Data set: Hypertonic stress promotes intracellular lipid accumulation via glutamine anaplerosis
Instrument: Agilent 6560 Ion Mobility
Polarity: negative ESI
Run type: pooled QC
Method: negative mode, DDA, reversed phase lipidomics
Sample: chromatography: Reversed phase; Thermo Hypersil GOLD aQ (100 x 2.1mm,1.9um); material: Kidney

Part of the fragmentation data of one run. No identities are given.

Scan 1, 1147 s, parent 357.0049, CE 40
134.018 100
226.994 99
166.995 96
132.021 79
219.997 58
191.980 50
228.984 41
227.995 39
180.002 33
164.996 32
155.986 30
206.989 22
240.971 15
111.081 12
117.123 12
255.922 8
238.831 7
122.969 7
192.015 6
346.777 6
347.782 6
311.751 5
160.085 5
110.964 5
238.740 5
241.731 5
189.964 4
348.100 4
249.275 4
325.327 4
156.137 4
148.077 3
329.088 3
141.129 3
189.863 3
311.383 3

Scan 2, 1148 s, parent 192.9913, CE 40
102.997 100
110.953 50
106.110 12
147.114 8
137.147 8
175.157 7
119.107 4
174.990 4
158.055 4
158.199 4
184.017 3
121.998 3
126.839 3
168.195 3

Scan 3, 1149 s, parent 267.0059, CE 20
226.996 100
128.996 71
140.996 67
206.985 39
156.168 8
236.815 8
195.952 7
227.048 6
237.914 6
228.159 6
161.151 6
214.210 5
159.184 5
227.188 5
174.094 5
253.260 4
112.153 4
150.033 4
109.903 4
193.072 4
169.995 4
141.112 4
199.777 4
218.074 4
112.963 4
153.886 3
136.003 3
246.969 3
148.127 3
205.807 3
129.030 3
116.049 3
207.019 3
202.098 3
249.863 3
236.126 2

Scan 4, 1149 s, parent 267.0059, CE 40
140.996 100
174.227 17
129.845 11
158.978 10
181.788 10
250.055 8
243.013 8
220.097 7
145.881 7
255.316 7
202.983 7
102.912 6
110.982 6
168.164 6
167.794 6
155.036 5
229.095 5
246.948 5
196.980 5
222.932 5
250.930 5
147.055 5
144.097 4
195.825 4
197.881 4
253.193 4
260.245 4
262.246 4
169.130 4
169.995 4
183.946 3
139.901 3
113.072 3
119.087 3
141.896 3
178.884 3

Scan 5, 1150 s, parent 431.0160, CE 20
324.986 100
350.974 97
140.079 97
247.013 85
145.050 84
234.977 84
220.993 82
266.999 78
259.006 70
194.987 67
370.987 66
322.989 62
218.988 58
192.994 48
193.011 39
267.129 38
169.088 33
164.990 32
381.994 32
332.126 29
156.093 28
196.795 25
349.743 24
323.053 23
330.021 23
282.998 12
292.858 12
248.994 11
225.776 11
308.171 10
352.236 9
379.667 8
407.971 8
285.091 8
251.217 7
160.829 7

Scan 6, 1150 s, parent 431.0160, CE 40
240.990 100
228.987 66
120.989 56
166.991 41
115.040 40
322.970 39
250.999 37
244.998 29
214.990 26
176.998 25
137.021 22
226.002 19
210.988 17
221.017 17
246.980 15
137.057 14
330.727 12
112.947 10
108.980 8
305.789 8
380.798 5
301.723 5
159.189 5
257.125 5
245.976 4
297.120 4
252.082 4
241.040 4
121.038 3
246.112 3
304.204 3
341.412 3
116.912 3
155.144 3
230.074 3
405.447 3

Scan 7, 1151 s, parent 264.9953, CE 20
216.988 100
188.993 50
178.993 46
118.991 46
214.994 38
257.281 33
224.996 27
137.993 25
187.109 7
241.888 7
153.886 5
206.171 5
175.161 4
231.781 4
215.056 4
179.028 4
182.046 4
140.131 4
157.832 3
145.117 3
215.103 3
261.959 3
172.936 3
238.176 3
256.952 3
179.079 3
182.923 3
244.103 3
109.093 2
170.943 2
192.223 2
140.186 2
163.872 2
234.749 2
130.150 2
106.102 2

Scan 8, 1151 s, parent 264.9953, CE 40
116.992 100
102.999 93
216.988 55
128.994 52
178.187 14
145.159 14
171.016 13
228.148 8
257.839 8
139.814 8
181.807 7
229.110 7
242.125 7
144.001 7
213.127 7
243.831 5
207.867 5
102.116 5
163.143 5
213.778 5
115.940 5
137.183 4
219.113 4
258.252 4
112.011 4
217.022 4
223.742 4
115.991 4
133.877 4
242.082 4
209.830 3
201.848 3
167.137 3
117.025 3
224.810 3

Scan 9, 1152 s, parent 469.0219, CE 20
433.246 100
204.989 90
257.025 87
325.005 84
111.080 77
308.997 71
255.007 70
368.991 58
273.018 56
202.024 54
232.984 53
248.991 53
316.980 52
391.355 49
311.071 47
231.001 46
405.036 45
408.993 45
363.010 43
424.956 43
409.331 41
276.965 40
170.985 39
450.398 36
345.995 35
191.066 31
345.011 28
297.024 28
239.207 27
385.148 22
254.972 22
121.148 20
305.009 17
433.289 16
324.987 11
448.841 10

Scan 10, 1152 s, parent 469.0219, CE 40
229.992 100
110.986 92
265.029 87
264.990 83
116.995 75
204.987 66
289.046 63
284.996 61
214.994 58
226.977 58
126.998 55
186.993 52
234.975 49
197.084 46
111.079 40
388.973 39
178.989 36
230.012 26
279.315 24
344.953 23
407.831 21
315.817 20
344.972 14
348.203 13
200.992 13
237.008 12
423.087 11
328.695 11
347.808 10
201.051 9
326.049 9
269.947 9
285.080 9
201.229 7
339.340 7
265.075 7

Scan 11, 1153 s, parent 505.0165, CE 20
340.976 100
113.059 100
204.986 76
212.992 76
445.010 63
171.012 60
360.985 60
370.966 58
112.984 53
404.980 50
401.006 48
384.971 45
340.996 44
281.988 42
255.003 42
316.973 40
369.028 40
321.998 37
412.361 37
423.028 35
477.016 34
269.138 33
322.998 26
471.113 25
409.018 20
432.052 13
333.000 13
487.015 12
358.885 10
465.761 10
436.089 9
440.680 9
372.285 9
146.844 9
416.747 8
282.041 7

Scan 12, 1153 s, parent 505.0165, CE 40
424.818 100
178.992 98
172.983 98
136.980 96
313.010 67
463.079 54
137.992 49
252.991 45
340.989 44
283.262 41
352.976 41
251.013 38
290.982 36
333.017 35
209.992 34
384.978 32
281.000 32
346.971 31
341.993 30
464.352 29
216.980 28
242.873 19
282.998 19
246.988 17
318.861 16
301.959 15
472.395 14
328.212 9
198.236 8
331.002 7
392.786 7
463.137 7
272.266 6
396.353 6
403.057 6
253.071 6

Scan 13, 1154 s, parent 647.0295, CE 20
423.005 100
483.020 69
231.007 61
130.996 60
443.006 58
322.990 57
177.089 54
449.059 50
114.988 47
284.001 46
398.984 44
419.028 41
302.995 41
269.001 41
402.999 39
237.013 39
242.983 39
149.058 37
409.055 36
627.066 35
319.001 35
647.036 35
208.987 35
310.988 34
626.989 33
446.989 31
581.860 31
502.989 31
482.986 30
506.051 30
438.981 29
543.009 28
143.071 27
587.035 27
235.001 27
503.028 26

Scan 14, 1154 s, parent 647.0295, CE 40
434.993 100
423.002 81
313.007 73
366.996 70
253.000 60
405.022 58
363.991 55
371.985 53
402.994 50
255.229 50
405.968 50
346.963 47
412.979 47
603.636 45
282.992 44
263.992 43
420.056 43
404.970 42
417.988 42
218.986 42
307.155 41
346.992 41
445.007 39
378.976 39
268.972 38
334.993 38
395.004 37
351.015 36
332.974 35
333.988 34
308.989 34
364.990 33
352.982 33
350.992 31
365.202 31
230.987 31

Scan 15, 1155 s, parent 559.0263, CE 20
478.979 100
193.000 89
401.001 88
198.983 84
334.992 78
293.007 72
479.053 71
228.988 69
208.981 67
546.749 63
501.016 60
379.000 59
137.062 58
402.985 56
171.062 53
376.072 52
113.058 51
393.015 51
419.018 49
306.999 48
541.055 46
301.032 45
337.168 42
374.981 40
432.928 40
354.993 39
327.974 38
450.169 38
410.978 38
140.157 38
357.012 36
243.157 35
229.209 34
322.993 34
438.948 33
305.986 33

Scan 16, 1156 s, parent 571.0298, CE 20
392.995 100
396.971 72
406.992 71
415.026 64
363.040 63
446.993 61
467.063 60
451.016 56
112.988 54
409.371 54
232.052 53
507.097 53
419.030 49
487.019 49
424.996 47
466.992 45
551.090 45
209.003 43
350.970 43
246.998 43
410.960 43
231.005 38
379.994 38
367.002 38
216.986 38
432.009 37
427.060 36
468.012 36
158.991 36
389.042 36
367.031 35
491.090 35
429.009 33
527.267 32
361.015 31
379.412 30

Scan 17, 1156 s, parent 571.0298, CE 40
136.039 100
274.993 91
198.992 91
167.010 85
354.984 79
420.965 78
490.992 78
125.095 66
331.972 66
286.992 62
186.977 62
395.048 60
113.061 58
435.989 54
450.976 53
154.997 50
298.040 49
375.008 48
364.991 46
202.984 45
247.000 45
252.997 43
272.976 42
433.007 42
404.977 41
314.990 39
367.006 39
299.012 38
543.038 38
300.993 37
338.988 37
336.982 36
363.022 32
342.994 32
137.099 31
344.980 31

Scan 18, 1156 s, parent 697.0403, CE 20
697.050 100
577.042 89
207.005 85
481.055 84
229.012 79
534.977 74
598.226 73
182.974 71
575.020 66
394.998 65
112.985 62
421.024 60
532.986 59
348.986 53
433.004 52
421.341 51
452.998 49
296.265 49
426.994 47
306.022 45
227.013 45
547.007 41
451.414 40
589.013 38
529.001 38
408.004 37
592.001 37
451.985 37
473.276 36
266.985 36
439.026 35
492.971 35
173.049 34
418.027 33
448.031 33
428.988 31

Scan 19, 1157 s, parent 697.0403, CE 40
116.997 100
357.052 99
242.987 94
393.049 94
112.983 94
181.993 82
438.986 79
404.994 78
192.986 76
449.019 74
425.364 68
534.996 66
428.979 66
432.962 62
472.507 62
263.013 58
412.981 57
150.005 57
373.023 56
410.987 56
271.000 56
464.990 55
432.980 54
406.991 52
426.999 52
357.981 51
337.007 51
409.990 51
534.967 51
527.012 50
421.995 50
319.982 50
504.011 50
352.983 49
266.992 48
129.053 48

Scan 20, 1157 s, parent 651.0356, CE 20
159.007 100
340.974 95
447.992 91
349.998 87
502.980 79
417.006 78
591.003 78
427.028 74
199.001 72
632.596 67
174.999 65
506.964 64
339.004 59
426.978 57
631.002 54
573.510 53
430.970 52
207.006 51
150.993 51
485.054 51
440.973 51
651.035 50
531.007 50
128.997 48
503.036 47
542.960 46
551.011 45
467.937 45
374.983 42
528.991 42
364.996 41
579.025 40
547.044 40
387.972 39
523.002 39
530.971 38

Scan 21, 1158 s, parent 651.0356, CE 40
385.994 100
256.983 72
525.042 71
180.991 59
194.986 58
424.983 57
470.992 55
316.974 55
451.001 53
483.007 52
426.983 52
303.977 50
479.411 47
423.006 47
301.009 45
419.044 45
402.994 45
287.993 44
232.987 44
206.988 43
332.972 42
522.992 38
417.012 36
375.991 35
353.008 35
433.043 33
366.979 33
520.964 33
171.094 32
382.957 32
309.987 32
198.981 31
260.980 31
282.995 29
358.899 29
330.976 29

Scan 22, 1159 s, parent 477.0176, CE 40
228.996 100
159.067 87
152.997 80
249.024 77
104.994 71
289.004 67
275.985 64
140.996 60
246.994 55
352.988 52
346.987 52
245.004 51
240.991 44
115.074 44
264.984 41
284.992 39
238.993 34
214.990 30
216.988 19
119.061 17
305.989 12
229.027 11
467.203 9
409.930 8
205.827 8
255.794 7
403.685 7
158.006 7
430.233 7
224.263 7
170.793 7
159.878 7
396.425 7
256.796 7
277.285 6
388.950 6

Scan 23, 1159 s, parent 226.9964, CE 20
121.009 100
201.962 27
174.944 11
168.074 7
117.933 6
162.810 6
182.844 6
197.928 6
103.055 5
205.921 5
156.129 5
167.880 5
130.070 5
122.096 5
163.006 5
201.998 5
166.809 4
205.849 4
202.256 3
146.019 3
131.084 3
146.175 3
113.909 3
185.226 3
120.064 3
174.880 3
212.235 2
109.057 2
190.885 2
114.895 2
193.246 2

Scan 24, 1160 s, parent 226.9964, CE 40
116.993 100
128.995 67
157.174 22
132.929 20
102.036 18
198.162 13
182.933 11
149.880 7
217.172 7
192.772 4
159.962 3
178.103 3
144.189 3
182.191 3
101.047 2
195.024 2
149.944 2
158.194 2

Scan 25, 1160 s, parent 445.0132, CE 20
179.106 100
414.978 98
168.991 82
228.990 74
199.077 73
296.997 73
161.187 71
319.000 70
192.112 68
140.989 55
377.936 54
297.086 51
233.034 49
204.986 45
244.985 44
380.992 44
405.020 35
290.989 33
195.992 33
315.980 32
223.022 32
129.036 32
153.991 30
118.987 28
143.006 27
344.971 27
233.005 24
187.014 19
292.774 18
232.157 16
373.063 15
273.869 15
325.233 11
228.164 11
404.898 10
427.885 10

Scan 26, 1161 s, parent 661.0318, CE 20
535.009 100
471.006 98
112.984 96
432.988 96
331.058 95
621.006 95
477.029 90
196.996 85
456.986 84
623.003 80
408.002 77
211.034 72
414.995 67
473.280 66
368.994 64
292.984 62
517.009 58
538.996 57
494.992 57
446.968 54
219.024 53
473.009 51
473.058 51
158.974 51
382.997 49
284.002 48
495.027 48
501.064 46
302.997 45
250.146 44
267.053 44
146.985 44
417.016 43
453.005 42
395.007 40
497.039 39

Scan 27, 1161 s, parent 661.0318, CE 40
280.034 100
361.054 99
178.992 97
143.069 96
118.990 95
399.004 89
436.977 83
497.024 71
408.987 71
426.994 71
352.997 69
229.999 66
491.962 65
230.038 62
303.031 61
360.992 60
276.986 60
466.978 59
395.996 55
514.983 54
278.020 53
211.989 52
244.986 51
392.979 51
316.983 50
137.096 49
617.615 49
447.994 48
521.979 47
404.001 46
364.982 45
467.971 43
210.992 43
185.019 42
192.989 41
389.040 35

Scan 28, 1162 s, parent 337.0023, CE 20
204.991 100
149.004 59
256.985 55
229.010 39
289.156 30
316.985 30
128.996 29
276.991 24
298.001 23
239.181 21
238.059 18
201.875 14
234.989 13
329.670 13
231.787 11
193.004 11
282.783 8
273.857 7
169.854 7
195.135 6
141.158 6
178.898 6
226.141 6
290.299 5
295.170 5
221.756 5
229.990 5
322.724 5
177.158 5
284.933 5
277.171 5
244.741 4
208.208 4
235.933 4
268.174 4
272.007 4

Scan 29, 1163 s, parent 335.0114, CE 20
266.984 100
294.981 68
109.999 66
295.002 58
306.976 42
104.995 37
164.999 33
208.982 25
314.996 23
210.997 20
178.995 10
211.013 8
178.884 6
267.076 6
225.040 5
111.004 5
298.098 5
252.254 4
111.911 4
241.822 4
308.922 4
319.969 3
246.178 3
311.199 3
133.112 3
181.160 3
303.126 3
313.842 3
226.989 3
286.773 3
236.111 3
138.862 3
169.035 3
183.884 3
190.041 3
235.271 3

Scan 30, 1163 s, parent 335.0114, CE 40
133.154 100
105.014 99
103.000 81
246.980 26
190.990 25
242.737 10
246.238 6
319.907 6
227.204 5
154.085 5
238.053 5
208.955 5
228.869 5
165.890 5
204.169 5
331.983 4
329.656 4
314.680 4
176.077 4
316.131 4
124.005 4
223.784 4
305.983 3
234.866 3
171.007 3
121.042 3
300.884 3
187.847 3
124.164 3
102.951 3
253.187 3
277.882 3
301.328 3
122.121 3
216.005 2
190.204 2
